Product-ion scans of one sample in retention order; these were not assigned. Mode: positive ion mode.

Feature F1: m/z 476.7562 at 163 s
110.0726;38  129.1037;36  209.1375;23  237.1316;61  251.1496;27
276.1534;25  350.2152;30  427.2218;100  427.7240;25  476.7557;90

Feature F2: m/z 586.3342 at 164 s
185.1643;35  213.1622;19  215.1370;21  243.1115;18  244.1633;27
344.1845;48  388.0963;20  480.2549;33  584.3099;26  586.3305;100

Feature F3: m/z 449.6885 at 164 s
110.0742;51  120.0827;37  129.1029;29  181.1074;25  201.1259;26
203.1026;34  209.1034;93  230.1135;100  308.1701;27  423.1978;31

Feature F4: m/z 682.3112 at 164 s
217.1208;15  446.2585;22  512.2395;14  643.9506;30  644.2886;19
644.9358;15  660.7324;15  680.3647;69  680.6750;15  682.3084;100

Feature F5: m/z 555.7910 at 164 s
110.0741;25  129.1053;18  223.1556;20  251.1485;46  352.1974;24
452.7334;15  488.2408;15  546.7822;19  554.2733;12  555.7919;100

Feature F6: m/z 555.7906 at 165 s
110.0763;20  129.1046;42  136.0840;21  187.1099;16  214.1130;15
223.1553;17  230.1174;33  251.1496;20  343.2033;15  555.7911;100

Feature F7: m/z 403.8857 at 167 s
86.1021;20  110.0737;32  129.1040;92  166.0640;52  220.1082;43
227.1031;21  237.1359;100  240.1346;32  251.1482;23  350.2169;41

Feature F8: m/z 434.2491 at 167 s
86.0983;36  110.0726;32  116.0759;25  129.1040;100  136.0779;27
185.1671;80  213.1593;40  216.1372;26  317.1833;32  339.1699;26

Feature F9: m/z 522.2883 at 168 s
129.1040;44  185.1659;100  213.1578;61  229.1531;21  243.1316;20
244.1258;21  300.1878;30  372.6934;77  407.7042;19  416.2098;38

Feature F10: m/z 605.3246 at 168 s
129.1024;13  209.1406;11  237.1333;55  243.1311;11  291.1445;26
292.1483;13  350.2161;25  451.2666;23  555.7892;17  605.3228;100

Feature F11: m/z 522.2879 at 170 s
129.1046;24  157.0984;16  185.1644;100  201.1234;17  213.1608;75
300.1901;23  372.6976;64  373.1950;18  412.2165;24  416.2106;45

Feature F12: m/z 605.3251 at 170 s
129.1046;9  166.0629;10  209.1396;10  220.1107;10  237.1341;58
350.2197;22  451.2669;17  555.7922;9  556.2873;10  605.3255;100

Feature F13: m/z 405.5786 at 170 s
110.0738;33  129.1037;50  166.0619;40  209.1384;21  220.1068;25
237.1332;100  240.1346;20  251.1479;23  350.2163;38  380.1880;14

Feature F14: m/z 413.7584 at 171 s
84.0837;20  129.1044;22  197.1676;16  215.1384;100  216.1398;14
229.1529;15  253.1672;19  298.1800;36  398.2851;22  413.7593;42

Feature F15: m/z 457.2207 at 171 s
110.0739;56  118.0886;30  129.1031;100  183.1122;31  201.1244;39
215.1390;97  229.1154;32  229.1541;63  240.1301;31  441.1624;91

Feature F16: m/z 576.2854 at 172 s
129.1032;11  185.1663;13  229.1530;52  321.1705;13  330.1220;16
343.1563;13  345.1489;13  348.1614;17  573.3476;13  576.2814;100

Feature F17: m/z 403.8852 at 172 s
110.0739;39  129.1044;68  166.0616;43  209.1405;17  220.1070;33
237.1332;100  240.1338;30  251.1482;27  350.2168;45  380.1910;18

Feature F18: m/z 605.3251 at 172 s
166.0622;11  209.1404;9  220.1077;13  237.1339;50  350.2177;22
451.2654;16  511.2628;7  546.7856;8  555.7940;12  605.3252;100

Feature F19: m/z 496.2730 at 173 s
110.0742;42  129.1039;23  157.0609;23  181.1085;20  187.1057;40
203.0692;24  215.1376;83  424.8988;25  453.2042;28  496.2713;100

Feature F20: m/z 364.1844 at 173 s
84.0848;51  110.0736;46  112.0899;22  120.0831;46  129.1047;48
188.0689;44  221.0723;39  261.1011;100  262.1053;39  318.1606;70

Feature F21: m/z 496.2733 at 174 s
86.1003;23  110.0729;48  203.0647;33  209.1027;26  215.1385;71
424.8989;36  425.2282;40  453.2062;23  479.2695;29  496.2719;100

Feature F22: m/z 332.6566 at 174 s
110.0746;47  120.0835;30  129.1044;39  136.0773;67  156.0774;100
174.0921;16  188.0707;30  235.1175;33  237.1209;17  253.1281;18

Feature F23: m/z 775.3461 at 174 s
302.1334;100  303.1371;9  343.1268;13  403.1801;16  411.1928;8
454.1948;10  456.2065;27  474.2152;10  718.4053;9  775.3428;27

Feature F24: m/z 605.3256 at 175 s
166.0616;19  220.1077;12  237.1338;57  238.1373;8  350.2181;27
404.2477;7  451.2635;15  546.7847;10  555.7916;15  605.3238;100

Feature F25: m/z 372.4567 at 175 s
110.0737;100  129.1051;35  157.0645;18  173.1290;16  181.1097;21
201.1225;24  209.1030;41  251.1477;18  328.1487;16  366.1735;24

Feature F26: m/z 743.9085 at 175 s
605.3320;4  636.8411;4  637.3368;6  642.8708;4  666.3288;3
740.3702;4  741.3219;4  741.3737;7  742.3965;4  743.9055;100

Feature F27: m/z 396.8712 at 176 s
110.0732;42  120.0834;100  129.1045;18  136.0774;24  147.1145;11
195.0938;12  201.1223;20  209.1048;10  235.1097;10  282.1176;14

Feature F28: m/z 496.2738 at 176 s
110.0741;58  157.0623;26  175.0712;23  203.0663;28  209.1020;26
215.1388;57  424.8955;32  425.2282;29  479.2701;26  496.2718;100

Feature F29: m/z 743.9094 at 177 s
215.1395;7  441.2332;2  626.3073;2  636.8423;8  637.3440;3
741.3671;6  741.4102;3  741.9323;3  742.4008;2  743.9071;100

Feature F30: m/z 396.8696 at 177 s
86.0997;10  110.0752;12  120.0831;100  129.1049;25  130.0890;15
136.0769;10  147.1148;14  195.0882;15  201.1230;34  363.6981;10

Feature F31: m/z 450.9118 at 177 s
110.0749;42  129.1049;42  136.0780;79  143.1199;79  156.0774;46
171.1157;29  173.1299;31  203.1031;100  217.1178;54  319.1432;29

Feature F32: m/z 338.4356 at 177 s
86.1004;24  110.0733;100  120.0845;30  129.1024;55  136.0798;36
141.0682;18  156.0791;42  171.1132;33  209.1008;31  228.1339;45

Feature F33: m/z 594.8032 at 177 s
110.0738;10  129.1040;12  147.1131;16  201.1250;12  229.1184;10
230.1170;9  263.1041;9  463.7547;14  591.8107;10  594.8022;100

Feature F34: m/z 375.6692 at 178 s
84.0858;31  110.0742;100  120.0836;59  129.1048;99  181.1080;38
185.0569;73  209.1012;27  240.1345;57  241.1343;34  253.1609;22

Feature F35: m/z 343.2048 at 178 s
110.0740;46  120.0839;100  129.1053;21  132.0830;20  136.0857;26
170.0623;19  186.1255;18  187.1113;19  201.1232;23  209.1055;26

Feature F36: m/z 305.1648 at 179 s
84.0845;35  120.0833;16  129.1044;100  130.1090;10  139.0898;9
173.1280;27  184.1090;17  209.0928;26  226.1194;18  259.1225;8

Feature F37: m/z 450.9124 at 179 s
110.0735;57  129.1042;67  143.1199;78  156.0782;100  157.0983;43
171.1132;50  186.0867;66  209.1025;54  228.1337;60  257.1235;44

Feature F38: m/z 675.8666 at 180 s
204.0884;10  217.1118;12  228.1372;13  229.1580;14  291.1460;14
447.2257;10  672.4036;9  673.3135;11  674.3407;28  675.8642;100

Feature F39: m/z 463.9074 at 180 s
110.0751;41  120.0823;26  171.1137;28  199.0683;23  201.1226;47
215.1383;100  243.1322;25  267.1089;24  354.1697;33  454.2331;36

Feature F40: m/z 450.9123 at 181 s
110.0739;73  129.1038;86  143.1203;68  156.0779;100  157.0983;58
171.1134;45  186.0884;70  228.1345;74  266.1617;61  319.1389;44

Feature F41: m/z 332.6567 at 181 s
110.0741;46  120.0826;27  129.1040;10  136.0773;60  156.0784;100
174.0916;15  192.1026;25  235.1190;54  237.1236;44  253.1294;51

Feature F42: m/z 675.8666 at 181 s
156.0766;9  228.1321;6  229.1557;8  272.1596;8  299.2050;11
353.2197;6  640.3709;8  673.3100;10  674.3477;19  675.8662;100

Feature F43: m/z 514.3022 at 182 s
120.0823;22  166.0872;22  186.0884;26  201.1218;23  209.1042;47
215.1393;23  269.1208;22  287.1343;34  396.2407;23  514.3049;100

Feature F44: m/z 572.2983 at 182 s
203.1012;21  229.1539;40  231.0972;15  245.0759;12  291.1448;100
292.1484;33  416.1903;12  442.2278;18  464.7192;16  507.2660;12

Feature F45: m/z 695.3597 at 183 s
215.1407;16  357.1715;3  481.2094;9  588.2886;8  588.7987;6
609.3262;3  669.2844;3  692.3509;5  693.3486;4  695.3590;100

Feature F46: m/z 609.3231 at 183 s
84.0849;20  129.1041;100  173.1295;70  201.1245;28  209.0922;23
226.1188;72  244.1284;79  294.1815;44  409.2060;27  609.3209;60

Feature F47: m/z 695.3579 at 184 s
110.0741;6  215.1403;13  481.2117;15  497.2169;5  588.2927;7
692.3337;6  692.3796;5  693.3350;11  693.4062;5  695.3560;100

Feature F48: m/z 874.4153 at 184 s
284.1219;6  401.2001;100  402.2021;19  456.2044;15  474.2187;9
502.2582;12  571.2809;6  757.3414;6  871.4150;6  874.4175;45

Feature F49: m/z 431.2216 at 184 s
86.1010;24  110.0753;43  120.0829;100  129.1048;76  147.1126;27
173.1282;25  187.0920;39  201.1226;55  352.1577;33  431.2199;50

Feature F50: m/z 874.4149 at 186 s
284.1225;8  286.1421;5  401.2004;100  402.2056;20  403.1997;5
456.2082;13  474.2156;7  502.2490;11  757.3375;7  874.4127;45

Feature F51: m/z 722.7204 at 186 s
215.1414;4  490.2524;4  506.2179;8  600.2701;4  608.2518;5
655.3519;5  673.7006;4  719.3328;4  720.3416;8  722.7188;100

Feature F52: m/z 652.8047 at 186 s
129.1031;27  147.1135;8  226.1128;8  355.1554;8  431.1691;7
643.8040;7  649.3752;7  650.3290;9  650.3719;9  652.8034;100

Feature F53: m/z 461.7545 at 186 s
86.1003;38  110.0726;37  120.0844;45  129.1012;65  136.0780;60
201.1228;100  209.1024;49  229.1164;76  314.6743;43  461.7513;87

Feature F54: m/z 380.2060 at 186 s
86.0996;28  110.0722;29  120.0829;69  129.1052;35  130.0665;23
159.0944;19  166.0874;18  172.0793;25  201.1239;26  235.1070;100

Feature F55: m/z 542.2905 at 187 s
110.0744;19  120.0831;100  129.1044;29  132.1041;23  201.1253;17
215.1372;16  228.1330;17  235.1045;20  413.2100;18  542.2833;24

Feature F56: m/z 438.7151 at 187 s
101.0739;49  102.0578;51  110.0744;62  129.0679;42  129.1043;48
136.0777;56  159.0936;100  213.0867;44  258.1086;59  435.2011;71

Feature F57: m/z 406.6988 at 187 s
110.0740;19  120.0825;17  136.0783;14  166.0611;23  173.0934;16
197.1292;25  207.1228;16  215.1386;35  235.1188;100  398.1843;15

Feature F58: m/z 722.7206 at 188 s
362.1522;14  506.2230;19  509.1890;24  510.1817;12  608.2551;38
719.3639;14  719.4049;11  720.3019;13  720.3509;20  722.7227;100

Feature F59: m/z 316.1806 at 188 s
84.0854;17  115.0895;16  120.0837;46  129.1042;100  130.0683;19
132.0823;17  159.0910;44  166.0863;15  170.0604;27  186.1239;45

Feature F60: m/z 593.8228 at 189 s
129.1026;33  229.1188;100  406.7357;49  415.2449;33  462.2516;39
483.3233;48  535.2872;51  591.8096;43  592.3050;43  593.8232;82

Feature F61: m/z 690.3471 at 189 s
185.0917;11  185.1273;14  233.0954;12  251.1045;20  268.1273;10
286.1379;15  387.2209;15  435.1890;100  436.1929;15  506.2225;15

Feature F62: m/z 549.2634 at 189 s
102.0568;48  136.0788;37  159.0931;68  161.0914;41  201.0891;100
209.1035;56  215.1380;27  229.1551;28  439.7394;28  493.2492;31

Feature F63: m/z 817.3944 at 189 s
229.1188;12  284.1237;15  302.1331;11  399.1869;13  401.2010;100
402.2043;21  403.1795;21  502.2452;12  700.3151;8  817.3917;26

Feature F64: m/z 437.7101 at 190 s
110.0747;58  118.0911;47  120.0834;38  129.1040;53  189.1234;51
201.1231;57  213.0875;100  284.1221;45  286.1355;59  355.1609;40

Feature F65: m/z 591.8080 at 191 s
102.0583;10  129.1045;12  213.1233;15  229.1180;32  260.0867;15
483.3257;14  490.7810;10  535.2847;16  535.7870;16  591.8082;100

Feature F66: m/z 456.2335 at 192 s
110.0740;32  120.0839;53  129.1049;45  166.0623;30  181.1116;31
201.1239;29  209.1028;67  215.1400;100  346.1617;33  407.1476;24

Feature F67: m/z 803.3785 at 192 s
415.2565;55  442.2302;26  555.2025;49  573.2114;35  650.2784;32
658.3076;26  668.2852;78  669.2875;27  686.3008;62  803.3849;100

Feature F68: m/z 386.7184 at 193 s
120.0854;43  157.1350;45  173.1309;38  187.0677;50  201.1249;33
232.1361;45  244.0917;54  271.1766;40  345.2231;100  346.2222;35

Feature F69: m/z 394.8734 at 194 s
86.1003;40  110.0738;100  120.0832;48  129.1044;34  130.0877;41
143.1193;37  147.1143;37  157.0617;60  209.1031;49  248.1600;45

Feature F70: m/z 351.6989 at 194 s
129.1047;30  130.0666;11  132.0828;25  142.0687;10  159.0923;40
170.0604;100  186.1248;24  214.1177;12  267.1818;14  285.1900;14

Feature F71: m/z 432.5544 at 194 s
110.0748;100  120.0835;100  129.1036;44  156.0776;31  215.1389;95
247.1263;25  251.1515;32  258.0982;34  275.1245;94  285.1352;28

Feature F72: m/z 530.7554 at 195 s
120.0831;100  215.1382;46  229.1183;62  235.1081;35  249.1218;55
253.1187;46  277.1173;52  416.6975;37  472.2144;37  530.7524;33

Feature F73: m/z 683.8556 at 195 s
129.1052;15  215.1409;13  229.1523;16  286.1808;14  312.1883;26
313.1949;11  369.1749;11  470.2946;11  674.8470;8  683.8564;100

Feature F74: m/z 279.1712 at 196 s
103.0578;28  115.0908;18  120.0829;88  138.0659;16  140.0831;13
155.0846;20  180.0747;15  197.1023;100  198.1057;15  214.1300;18

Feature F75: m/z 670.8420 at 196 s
129.1055;11  132.1071;12  215.1369;11  458.2165;10  472.2249;11
530.7491;11  554.2889;11  574.3038;10  669.2783;14  670.8388;100

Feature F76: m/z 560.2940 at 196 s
201.0873;21  201.1239;100  229.1181;52  331.1952;24  357.1747;94
358.1634;38  470.2648;24  557.3744;63  558.2604;21  558.3798;34

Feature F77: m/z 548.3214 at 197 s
199.1794;100  215.1396;25  227.1765;77  231.0959;39  244.1663;50
302.1317;24  325.1830;38  435.2369;24  482.7757;27  539.3138;39

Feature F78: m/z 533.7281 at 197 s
110.0738;38  120.0834;100  129.1047;25  159.0935;32  183.1136;36
229.1161;48  235.1083;41  263.1020;41  273.1342;71  531.2682;65

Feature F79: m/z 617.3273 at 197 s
161.0938;100  166.0856;44  201.1207;42  215.1360;49  286.1386;37
500.2681;42  563.6308;62  563.9656;38  587.3112;49  617.3248;72

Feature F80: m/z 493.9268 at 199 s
110.0749;19  120.0836;50  187.1071;38  215.1388;100  216.1415;22
312.1899;53  322.1870;25  407.8753;16  416.8804;21  431.2566;21

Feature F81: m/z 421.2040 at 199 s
110.0739;20  120.0836;51  129.1050;100  136.0778;34  166.0877;22
173.0914;21  186.1230;54  267.1133;19  300.1621;16  406.2057;19

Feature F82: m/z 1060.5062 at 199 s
274.0894;12  556.2451;8  587.3699;10  715.4271;12  808.8764;9
924.4860;12  978.5287;10  1058.5507;56  1059.0035;11  1060.5135;100

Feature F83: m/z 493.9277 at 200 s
110.0733;19  120.0827;53  187.1083;68  209.1022;20  215.1384;100
312.1898;71  322.1839;28  413.2156;22  422.8835;26  431.2499;20

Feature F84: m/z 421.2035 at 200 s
110.0731;26  120.0839;37  129.1046;100  136.0784;66  141.1054;28
159.0907;16  186.1251;75  198.1229;19  243.1460;19  283.1388;17

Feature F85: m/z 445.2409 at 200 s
110.0733;60  120.0841;84  129.1051;56  173.0942;32  185.1648;78
186.1231;44  201.0880;100  209.1009;31  213.1603;54  322.1833;39

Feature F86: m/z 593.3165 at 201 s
185.1658;64  200.1026;100  201.0868;78  201.1228;38  213.1583;38
218.1123;76  294.1776;40  455.9057;66  481.9188;36  590.2969;36

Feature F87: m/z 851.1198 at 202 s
274.0919;6  459.2033;6  528.1960;7  645.3450;6  812.1028;6
847.4791;9  848.3939;11  848.9458;9  849.4585;7  851.1157;100

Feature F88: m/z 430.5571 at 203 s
110.0742;94  120.0832;78  169.0984;56  178.1331;24  223.1557;72
227.1134;100  251.1496;99  298.1395;31  326.1823;20  377.2259;21

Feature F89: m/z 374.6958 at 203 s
110.0730;12  120.0837;32  129.1044;43  154.0526;12  181.0601;32
199.0715;12  217.0813;48  229.1545;100  230.1577;16  357.2494;14

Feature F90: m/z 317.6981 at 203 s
84.0849;18  120.0830;100  129.1037;31  159.0925;17  166.0868;17
170.0594;23  173.1284;17  183.1480;20  188.0721;11  271.2136;11

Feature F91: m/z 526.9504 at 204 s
110.0744;21  120.0835;81  166.0870;27  185.1646;39  213.1594;31
215.1388;100  249.1230;49  253.1192;44  277.1177;43  312.1918;68

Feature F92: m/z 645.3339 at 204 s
110.0742;17  223.1553;59  224.1597;8  227.1126;17  251.1499;100
252.1527;17  494.2704;11  520.2616;6  600.8146;4  645.3320;90

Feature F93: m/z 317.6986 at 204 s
84.0852;15  103.0573;12  120.0832;100  121.0863;12  129.1039;26
138.1299;9  141.1036;10  166.0892;19  183.1480;11  257.1976;9

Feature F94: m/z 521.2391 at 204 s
102.0576;31  120.0828;31  136.0768;100  159.0930;37  229.1193;34
245.0741;43  266.1243;62  337.1600;31  435.2016;80  456.2106;32

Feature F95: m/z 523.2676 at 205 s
110.0743;46  129.1037;42  159.0938;60  170.0597;49  215.1404;40
229.1176;100  245.0746;40  391.6915;46  514.7553;82  523.2633;73

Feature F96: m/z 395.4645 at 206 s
110.0731;79  120.0827;100  129.1041;33  136.0903;32  201.1251;27
209.1038;47  275.1266;29  285.1344;33  328.1530;28  346.1632;29

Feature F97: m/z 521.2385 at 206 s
159.0916;85  170.0608;79  229.1182;100  245.0747;45  355.1749;46
391.6921;59  392.1964;40  456.2169;46  464.7294;42  514.7548;66

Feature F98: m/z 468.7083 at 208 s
120.0831;66  129.1041;52  159.0921;100  170.0608;57  190.0702;29
233.1626;27  240.1330;30  260.1940;39  446.2583;35  460.1964;35

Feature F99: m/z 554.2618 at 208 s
120.0841;60  129.1042;44  136.0757;57  155.0819;37  229.1188;39
229.1532;35  297.1551;80  306.1537;37  325.1469;100  548.2818;79

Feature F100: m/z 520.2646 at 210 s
86.0996;46  110.0733;75  120.0832;100  129.1037;93  157.0625;80
171.1143;50  175.0729;94  203.0668;83  260.1042;68  345.1958;50

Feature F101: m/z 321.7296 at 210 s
86.0995;75  129.1041;23  130.0896;49  143.1205;62  147.1145;88
185.1655;32  199.1795;100  225.0972;19  227.1757;59  246.1783;45

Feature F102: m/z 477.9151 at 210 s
110.0735;58  120.0838;100  169.0998;26  187.1078;29  201.1230;25
215.1385;40  227.1140;76  280.1365;54  326.1797;26  393.2209;63

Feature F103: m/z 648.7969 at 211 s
129.0669;19  136.0771;17  187.0711;16  258.1089;83  350.1323;18
393.1744;30  435.2011;23  548.2830;21  619.3220;36  648.7940;100

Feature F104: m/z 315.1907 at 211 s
86.0993;25  103.0580;15  120.0823;100  121.0905;20  129.1052;11
188.0665;11  209.1397;15  237.1334;27  254.1568;38  259.1561;30

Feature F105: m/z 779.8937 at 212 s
438.2345;6  649.2908;8  649.8011;6  707.3099;6  773.8344;11
776.3941;15  776.8868;9  777.8887;6  778.3816;13  779.8948;100

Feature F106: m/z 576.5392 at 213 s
86.1012;34  129.1052;32  130.0677;29  136.0775;53  227.1101;44
229.1188;37  279.1331;32  435.1982;46  520.2580;42  548.2850;100

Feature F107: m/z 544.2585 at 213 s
120.0829;49  166.0877;25  229.1534;38  249.1225;83  251.1491;21
267.1331;100  268.1362;23  277.1164;93  286.1749;35  378.1647;43

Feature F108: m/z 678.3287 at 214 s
136.0778;32  263.1364;16  281.1468;18  390.2007;11  463.2564;13
661.3495;12  675.3413;26  675.3895;14  676.3636;21  678.3236;100

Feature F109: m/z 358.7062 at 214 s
86.1004;27  116.0729;14  120.0842;15  173.1288;100  185.1029;31
195.1137;20  237.1327;36  254.1606;43  259.1581;14  263.1410;10

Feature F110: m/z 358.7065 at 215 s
113.0735;23  120.0830;27  173.1315;100  185.1048;19  195.1134;26
237.1357;39  254.1592;45  255.1620;18  259.1531;22  263.1390;18

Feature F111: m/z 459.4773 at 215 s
110.0743;64  120.0838;45  130.0885;19  136.0769;84  166.0629;27
235.1176;55  237.1227;100  246.1798;20  283.1450;22  442.8884;21

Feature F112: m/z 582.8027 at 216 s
110.0722;11  129.1043;15  166.0869;8  187.1461;6  215.1369;9
229.1534;31  397.2458;10  526.2559;6  568.8039;10  582.8015;100

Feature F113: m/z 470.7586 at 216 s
86.0998;9  120.0831;100  121.0864;9  233.1641;51  248.1591;18
261.1572;9  282.1449;11  428.2497;10  446.2592;53  447.2621;12

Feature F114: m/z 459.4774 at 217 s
110.0742;48  120.0831;45  136.0771;73  147.1123;20  200.1383;20
201.1238;31  229.1173;25  235.1182;42  237.1226;100  283.1431;22

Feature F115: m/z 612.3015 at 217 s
120.0825;22  215.1356;31  235.1194;22  237.1228;100  265.1171;52
286.1754;21  384.2285;25  474.9062;31  524.2611;22  612.3054;60

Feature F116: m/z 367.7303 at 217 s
86.0995;21  110.0755;20  120.0837;20  157.1362;31  166.0643;22
173.1299;32  207.1234;17  209.1016;31  235.1185;100  306.1542;19

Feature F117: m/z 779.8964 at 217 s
120.0836;2  245.1847;2  528.2877;2  678.8638;3  708.3100;2
735.3708;3  777.3975;5  777.8677;2  778.3899;3  779.8940;100

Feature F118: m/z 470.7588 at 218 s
120.0829;100  207.1125;10  233.1642;47  248.1603;22  261.1591;9
282.1439;11  349.2070;9  428.2484;11  446.2589;59  447.2630;14

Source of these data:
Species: Homo sapiens
Instrument: maXis
Preparation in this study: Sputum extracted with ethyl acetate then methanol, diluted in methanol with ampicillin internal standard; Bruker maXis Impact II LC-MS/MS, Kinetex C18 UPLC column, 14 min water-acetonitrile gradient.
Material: sputum
Extract: ethyl acetate and methanol
Method: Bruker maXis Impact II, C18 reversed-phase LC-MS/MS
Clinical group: cystic fibrosis
Dataset: Longitudinal CF Sputum Samples
